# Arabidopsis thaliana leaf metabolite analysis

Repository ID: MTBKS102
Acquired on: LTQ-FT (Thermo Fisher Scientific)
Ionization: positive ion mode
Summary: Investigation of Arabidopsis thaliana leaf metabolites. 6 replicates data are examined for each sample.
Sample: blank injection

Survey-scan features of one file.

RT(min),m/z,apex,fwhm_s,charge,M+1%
51.29,235.180,2.0e5,5,1,18
51.29,309.998,1.0e5,14,-,-
51.33,1118.723,4.3e4,39,-,-
51.35,1255.537,2.5e4,4,-,-
51.38,235.181,1.9e5,7,-,-
51.38,308.001,9.9e4,7,-,-
51.47,927.587,2.7e4,34,-,-
51.50,1253.531,4.5e4,153,-,-
51.56,926.584,4.3e4,29,-,-
51.57,309.998,9.1e4,5,-,-
51.59,932.543,4.2e4,30,-,-
51.61,1254.534,3.4e4,121,-,-
51.65,993.509,2.3e4,30,-,-
51.68,311.996,2.9e4,6,-,-
51.70,309.998,1.1e5,9,-,-
51.70,308.001,1.1e5,40,-,-
51.70,931.539,7.7e4,41,-,-
51.71,235.181,2.3e5,4,1,16
51.76,235.180,2.3e5,6,1,16
51.86,309.998,1.0e5,12,-,-
51.86,1140.656,3.4e4,18,-,-
51.91,236.184,3.2e4,4,-,-
51.92,376.040,4.4e4,6,-,-
51.98,235.181,2.1e5,5,1,9
52.03,378.035,6.0e4,7,-,-
52.06,235.181,2.4e5,22,1,18
52.15,309.998,9.9e4,8,-,-
52.20,235.181,2.2e5,8,-,-
52.20,938.590,2.8e4,13,-,-
52.26,235.182,4.9e4,7,-,-
52.27,235.181,2.3e5,3,1,19
52.36,271.188,2.2e4,17,-,-
52.38,311.995,3.8e4,94,-,-
52.44,235.181,2.2e5,15,-,-
52.50,235.181,2.3e5,3,-,-
52.50,235.183,4.4e4,3,-,-
52.51,309.998,1.1e5,20,-,-
52.51,311.995,3.4e4,23,-,-
52.53,235.181,2.5e5,9,-,-
52.54,308.001,1.1e5,55,-,-
